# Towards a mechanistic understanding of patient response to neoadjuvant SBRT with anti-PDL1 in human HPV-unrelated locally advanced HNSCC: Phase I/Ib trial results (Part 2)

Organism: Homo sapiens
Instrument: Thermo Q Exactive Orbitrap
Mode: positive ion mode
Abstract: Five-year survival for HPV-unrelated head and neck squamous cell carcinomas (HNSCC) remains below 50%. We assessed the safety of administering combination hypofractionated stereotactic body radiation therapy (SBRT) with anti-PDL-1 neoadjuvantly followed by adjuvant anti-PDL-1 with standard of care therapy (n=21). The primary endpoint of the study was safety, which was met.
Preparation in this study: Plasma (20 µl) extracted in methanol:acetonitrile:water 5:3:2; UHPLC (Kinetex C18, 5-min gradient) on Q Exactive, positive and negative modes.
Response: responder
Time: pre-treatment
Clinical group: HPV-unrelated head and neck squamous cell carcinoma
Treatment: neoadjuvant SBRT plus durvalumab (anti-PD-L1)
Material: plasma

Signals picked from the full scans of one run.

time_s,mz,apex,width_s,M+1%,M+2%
118,227.200,5.5e4,3,-,-
118,214.180,1.1e5,2,-,-
118,223.096,9.6e4,2,-,-
118,181.086,8.6e4,1,-,-
118,725.556,6.8e4,4,-,-
118,342.277,5.0e4,6,-,-
118,240.232,4.8e4,2,-,-
118,540.365,3.5e4,2,-,-
118,343.295,3.2e5,2,-,-
119,85.061,1.9e4,3,-,-
119,227.164,3.6e4,3,-,-
119,209.153,3.1e4,3,-,-
119,310.237,2.1e4,4,-,-
119,766.538,1.4e4,5,-,-
119,372.310,5.0e4,1,-,-
119,166.086,4.8e4,1,-,-
119,809.652,1.6e4,3,-,-
120,480.344,2.8e5,2,21,-
120,398.326,1.5e5,1,-,-
120,258.279,1.1e5,2,-,-
120,292.226,9.0e4,2,-,-
120,343.787,6.8e4,5,-,-
120,296.258,6.3e4,2,-,-
120,113.517,3.9e4,2,-,-
120,171.100,2.0e4,3,-,-
120,278.247,1.7e4,2,-,-
120,99.080,1.7e4,2,-,-
120,144.934,1.6e4,4,-,-
120,165.983,1.6e4,3,-,-
120,246.151,4.1e4,1,-,-
120,331.247,3.3e4,1,-,-
120,352.224,2.5e4,1,-,-
120,256.299,4.0e4,2,-,-
121,424.341,9.8e4,1,-,-
121,212.020,5.8e4,1,-,-
121,272.258,4.7e4,2,-,-
121,548.370,2.8e4,3,-,-
121,211.169,9.4e3,1,-,-
122,228.195,2.7e5,2,11,-
122,250.177,2.6e4,2,-,-
122,193.158,1.2e4,3,-,-
122,233.110,1.0e4,1,-,-
123,450.320,3.4e5,3,31,4
123,432.310,2.0e5,2,22,-
123,400.341,1.3e5,1,24,-
123,472.303,5.0e4,2,-,-
123,378.240,1.6e4,2,-,-
123,746.603,1.2e4,3,-,-
123,770.566,1.2e4,2,-,-
123,814.622,1.2e4,5,-,-
123,506.360,9.8e3,2,-,-
123,823.493,9.2e3,12,-,-
123,549.374,8.6e3,3,-,-
123,332.331,9.0e4,1,29,-
123,467.347,8.6e4,2,41,-
123,279.093,6.6e4,1,-,-
123,510.355,6.2e4,2,30,-
123,414.300,5.8e4,2,28,-
123,308.221,4.3e4,2,-,-
123,402.357,3.8e4,1,-,-
123,726.559,2.8e4,2,-,-
123,764.521,2.4e4,2,-,-
123,395.399,2.3e4,1,-,-
123,283.237,1.8e4,2,-,-
123,312.253,9.4e3,2,-,-
123,774.599,8.5e3,3,-,-
123,102.074,6.9e3,8,-,-
123,846.506,6.7e3,3,-,-
123,426.357,1.4e5,2,-,-
124,716.523,7.0e3,3,-,-
124,473.306,1.9e4,2,-,-
124,677.552,4.5e3,3,-,-
125,225.196,2.9e4,2,-,-
125,326.378,1.9e4,3,-,-
125,194.154,1.1e4,2,-,-
126,158.154,2.3e5,2,-,-
126,209.153,9.9e4,2,-,-
126,371.326,4.7e4,2,20,-
126,616.175,3.1e4,10,50,-
126,340.357,3.0e4,2,-,-
126,724.525,9.1e3,4,-,-
126,114.091,5.8e3,4,-,-
126,393.285,1.9e5,2,22,-
126,376.259,8.2e4,2,-,-
126,366.372,2.4e4,3,-,-
126,421.317,2.3e4,2,-,-
126,284.330,2.2e4,5,-,-
126,145.028,1.8e4,22,-,-
126,241.227,1.0e4,2,-,-
126,102.947,7.4e3,2,-,-
126,809.651,6.9e3,4,-,-
126,294.227,6.5e3,2,-,-
126,432.237,2.5e5,2,24,-
126,417.217,1.4e4,4,-,-
126,765.494,1.1e4,3,-,-
126,147.128,7.2e3,3,-,-
127,286.143,5.7e4,2,-,-
127,145.022,1.6e4,4,-,-
127,111.520,3.7e4,1,-,-
127,454.170,1.0e4,3,-,-
128,316.284,2.0e4,2,-,-
128,844.490,8.1e3,2,-,-
128,312.252,1.6e4,2,-,-
128,453.166,3.7e4,5,-,-
129,119.085,3.2e4,2,-,-
129,281.138,2.6e4,1,-,-
129,144.946,1.8e4,8,-,-
129,851.396,8.1e3,2,-,-
129,437.192,1.2e5,2,32,-
129,460.269,2.9e4,2,-,-
129,144.937,1.2e4,2,-,-
129,278.247,1.9e5,2,25,-
129,212.201,1.2e5,1,-,-
129,318.240,6.0e4,2,-,-
129,145.127,1.9e4,11,-,-
129,254.907,1.2e4,7,-,-
129,848.516,1.1e4,3,-,-
129,829.553,1.1e4,3,84,-
129,868.489,1.1e4,6,-,-
131,316.224,2.6e4,1,-,-
132,84.081,2.1e5,2,-,-
132,81.045,1.9e5,2,-,-
132,113.071,1.8e5,2,-,-
132,294.242,5.9e4,2,11,-
132,122.096,5.1e3,2,-,-
133,429.372,4.9e4,6,-,-
133,281.164,4.4e4,2,-,-
133,820.490,4.0e4,18,-,-
133,129.957,2.8e4,6,-,-
133,822.490,2.1e4,16,-,-
133,145.040,1.6e4,12,-,-
133,430.389,1.6e4,3,-,-
134,316.224,4.3e4,1,-,-
134,145.024,1.8e4,4,-,-
134,131.956,1.8e4,9,-,-
134,805.554,8.2e3,3,-,-
134,829.553,9.8e3,4,-,-
134,145.032,2.8e4,5,-,-
134,144.931,2.8e4,7,-,-
134,145.018,2.2e4,6,-,-
134,430.376,1.6e4,8,-,-
134,147.031,1.4e4,4,-,-
134,145.069,1.4e4,3,-,-
135,113.071,1.0e5,2,-,-
135,81.045,9.3e4,3,-,-
135,84.057,1.6e4,3,-,-
135,280.263,1.9e5,1,20,-
135,320.255,6.6e4,2,-,-
135,148.987,2.9e4,11,-,-
136,212.969,7.5e3,3,-,-
136,145.127,2.4e4,11,-,-
136,253.227,2.1e4,4,-,-
136,846.505,1.5e4,6,-,-
137,145.034,2.1e4,5,-,-
137,296.258,7.5e4,1,-,-
137,131.962,5.6e4,13,-,-
137,318.240,5.3e4,2,-,-
137,106.957,3.6e4,14,-,-
137,148.981,1.7e4,20,-,-
138,129.958,3.2e4,5,-,-
138,219.872,1.1e4,9,-,-
138,102.128,8.1e4,7,-,-
138,82.945,3.1e4,5,-,-
138,186.008,2.8e4,3,-,-
138,132.003,2.0e4,11,-,-
138,122.096,1.5e4,4,-,-
138,104.952,1.4e4,13,-,-
138,131.956,2.7e4,4,-,-
138,145.018,2.6e4,2,-,-
138,133.960,2.4e4,10,-,-
138,304.299,2.0e4,4,-,-
138,226.951,1.2e4,5,-,-
138,102.947,8.8e3,15,-,-
139,104.959,7.4e4,19,-,-
139,171.943,7.8e4,16,-,-
139,212.969,1.3e4,4,-,-
139,106.950,8.2e3,10,-,-
140,526.292,4.5e4,3,22,-
140,173.941,4.0e4,13,-,-
140,121.974,3.2e4,4,-,-
140,148.987,2.9e4,3,-,-
140,821.493,2.3e4,7,-,-
140,548.274,1.7e4,2,-,-
140,766.572,1.6e4,8,-,-
141,81.045,1.3e5,2,-,-
141,113.071,1.1e5,1,-,-
141,97.076,3.1e4,2,-,-
141,146.931,1.1e4,3,-,-
142,144.941,2.3e4,3,-,-
142,144.933,2.0e4,6,-,-
142,136.112,1.3e4,6,-,-
142,158.964,1.1e4,4,-,-
142,188.006,1.1e4,4,-,-
144,86.096,1.5e4,4,-,-
144,352.357,1.2e5,4,30,-
144,502.292,1.0e5,4,20,-
144,524.274,3.2e4,4,-,-
144,298.273,2.9e4,1,-,-
144,828.550,2.0e4,5,-,-
144,145.030,1.8e4,6,-,-
144,813.683,1.4e4,9,-,-
144,69.045,3.5e4,13,-,-
144,280.263,2.3e4,2,-,-
144,320.255,2.0e4,1,-,-
144,104.107,1.2e4,3,-,-
144,283.262,8.9e3,3,-,-
144,226.951,6.3e3,9,-,-
145,106.950,7.5e3,4,-,-
145,105.042,3.5e5,5,-,-
145,81.045,1.1e5,2,-,-
145,113.071,1.0e5,2,-,-
145,95.060,3.2e4,2,-,-
145,97.076,2.7e4,2,-,-
145,148.987,1.5e4,6,-,-
145,829.553,1.2e4,4,-,-
145,219.872,8.5e3,3,-,-
146,90.977,5.7e4,22,-,-
146,327.250,2.2e4,2,-,-
146,838.508,1.2e4,9,-,-
146,845.492,7.3e3,3,-,-
146,732.553,1.2e4,2,-,-
147,794.603,1.0e4,3,-,-
147,794.566,9.4e3,3,-,-
147,769.559,8.6e3,2,-,-
147,354.284,5.8e3,3,-,-
147,452.276,7.6e3,4,-,-
148,132.035,7.0e3,8,-,-
148,219.872,5.7e3,2,-,-
149,256.299,4.7e3,2,-,-
149,106.045,1.7e4,11,-,-
149,84.057,1.5e4,7,-,-
149,564.305,7.2e3,3,-,-
149,768.552,5.6e3,15,-,-
149,796.618,5.6e3,7,-,-
149,478.292,9.0e4,4,31,-
149,811.668,9.7e3,4,-,-
149,107.966,7.4e3,6,-,-
149,862.508,6.9e3,4,-,-
149,144.924,6.6e3,3,-,-
149,730.592,6.5e3,4,-,-
149,792.587,6.1e3,13,-,-
150,524.370,3.9e4,14,-,-
150,500.273,3.1e4,4,30,-
150,542.323,2.3e4,4,25,-
150,522.256,7.1e3,3,-,-
150,795.571,6.8e3,4,-,-
150,793.052,6.7e3,5,-,-
150,744.552,5.8e3,15,-,-
150,767.575,5.7e3,4,-,-
150,133.530,5.7e3,6,-,-
150,845.493,4.9e3,4,-,-
150,839.512,4.6e3,4,-,-
150,94.065,4.3e3,4,-,-
150,228.232,3.2e4,2,-,-
150,144.934,9.3e3,5,-,-
150,617.179,4.5e3,9,-,-
150,723.541,4.1e3,19,-,-
151,140.068,4.8e3,4,-,-
151,118.086,3.4e4,10,-,-
151,830.566,1.2e4,7,45,-
151,546.352,1.2e4,8,-,-
151,144.941,9.5e3,3,-,-
151,702.561,9.1e3,13,-,-
151,820.524,8.9e3,4,-,-
151,757.555,6.9e3,5,-,-
151,354.284,6.7e3,5,-,-
151,846.490,6.1e3,9,-,-
151,757.620,6.0e3,12,-,-
151,145.022,5.7e3,3,-,-
151,293.097,5.5e3,2,-,-
151,173.078,4.8e3,3,-,-
151,525.373,1.3e4,8,-,-
151,796.524,1.2e4,6,54,-
151,528.308,9.2e3,2,-,-
151,844.489,7.8e3,7,-,-
151,689.558,7.6e3,8,-,-
151,733.556,7.4e3,4,-,-
151,480.298,5.1e3,4,-,-
151,140.996,4.6e3,4,-,-
151,112.021,4.2e3,4,-,-
151,706.537,3.5e3,4,-,-
151,788.554,3.4e3,3,-,-
151,368.425,3.1e3,4,-,-
152,254.247,4.3e3,3,-,-
153,750.542,3.6e3,7,-,-
153,65.019,6.4e3,8,-,-
154,145.040,4.6e3,8,-,-
154,256.299,3.2e3,14,-,-
154,754.563,3.1e3,4,-,-
154,548.300,1.3e4,2,-,-
154,468.308,7.3e3,5,-,-
155,182.022,4.2e3,9,-,-
155,112.519,3.5e3,7,-,-
156,504.307,6.8e3,5,-,-
156,568.339,6.6e3,3,-,-
156,742.062,2.6e3,3,-,-
156,280.263,3.8e4,2,21,-
156,727.565,4.7e3,5,-,-
156,706.537,4.4e3,5,-,-
156,227.010,3.9e3,33,-,-
156,744.586,3.0e3,7,-,-
156,116.143,2.4e3,13,-,-
156,818.564,2.2e3,4,-,-
157,644.493,1.1e4,2,-,-
157,769.558,5.4e3,23,-,-
157,336.325,4.7e3,3,-,-
157,600.466,2.2e4,3,-,-
157,863.512,3.4e3,10,-,-
157,133.960,3.1e3,7,-,-
158,112.018,2.6e4,48,-,-
158,795.572,6.0e3,19,-,-
158,144.838,4.4e3,4,-,-
158,80.948,9.7e4,29,-,-
158,804.550,7.0e4,22,51,-
158,556.441,3.4e4,2,-,-
158,729.589,1.0e4,14,-,-
158,123.971,9.0e3,9,-,-
158,132.035,8.3e3,4,-,-
158,138.906,7.9e3,7,-,-
158,540.305,7.6e3,5,-,-
158,785.651,7.4e3,19,51,-
158,454.292,7.1e3,6,-,-
158,144.931,6.5e3,6,-,-
158,162.907,5.8e3,4,-,-
158,754.535,4.9e3,11,-,-
158,806.059,4.8e3,6,-,-
158,131.956,4.3e3,5,-,-
158,145.033,4.1e3,5,-,-
158,522.354,3.9e3,18,-,-
158,840.509,3.5e3,7,-,-
158,158.986,3.4e3,14,-,-
158,177.044,3.4e3,5,-,-
158,787.664,3.3e3,19,-,-
158,132.102,3.3e3,4,-,-
158,766.537,3.2e3,10,-,-
158,770.600,3.2e3,19,-,-
158,226.951,3.2e3,6,-,-
158,140.904,3.1e3,6,-,-
158,753.588,3.0e3,5,-,-
158,745.556,2.4e3,4,-,-
158,368.425,2.3e3,12,-,-
158,326.378,2.3e3,16,-,-
158,104.952,1.8e3,6,-,-
159,759.572,2.3e5,28,32,-
159,84.081,1.7e5,23,-,-
159,783.572,1.4e5,26,-,-
159,81.045,1.2e5,2,4,-
159,113.071,8.5e4,2,-,-
159,781.554,7.2e4,32,-,-
159,512.415,4.8e4,2,-,-
159,468.388,4.8e4,3,23,-
159,809.587,3.1e4,14,-,-
159,184.985,3.0e4,42,-,-
159,518.323,2.9e4,5,36,-
159,181.014,2.6e4,75,-,-
159,95.060,2.3e4,3,-,-
159,104.107,1.3e4,3,-,-
159,782.061,7.2e3,16,-,-
159,107.967,7.2e3,4,-,-
159,352.320,6.7e3,3,-,-
159,139.915,6.2e3,6,-,-
159,822.536,5.9e3,8,-,-
159,733.556,5.7e3,14,52,-
159,324.326,5.7e3,4,-,-
159,110.071,5.6e3,3,-,-
159,799.667,5.6e3,7,-,-
159,120.055,5.0e3,4,-,-
159,82.065,5.0e3,17,-,-
159,123.941,4.8e3,4,-,-
159,802.534,4.7e3,11,62,-
159,140.068,4.4e3,11,-,-
159,789.613,4.2e3,9,-,-
159,76.039,4.0e3,14,-,-
159,103.050,3.9e3,19,-,-
159,838.630,3.9e3,10,-,-
159,172.975,3.8e3,28,-,-
159,236.998,3.8e3,10,-,-
159,94.065,3.7e3,10,-,-
159,216.923,3.4e3,6,-,-
159,127.086,3.4e3,7,-,-
159,848.537,3.4e3,6,-,-
159,754.059,3.2e3,7,-,-
159,125.000,3.1e3,5,-,-
159,115.086,2.7e3,5,-,-
159,793.591,2.7e3,5,-,-
159,106.950,2.6e3,8,-,-
159,221.870,2.4e3,7,-,-
159,835.664,2.4e3,5,-,-
159,109.076,2.3e3,9,-,-
159,116.082,1.9e3,4,-,-
159,429.318,2.3e4,3,28,-
159,473.344,1.5e4,4,-,-
159,111.522,7.7e3,20,-,-
159,148.987,3.3e3,3,-,-
159,148.935,3.1e3,6,-,-
159,195.993,3.0e3,6,-,-
159,333.334,2.2e3,16,-,-
160,380.336,4.5e4,2,20,-
160,424.362,3.8e4,3,-,-
160,385.292,2.8e4,3,29,-
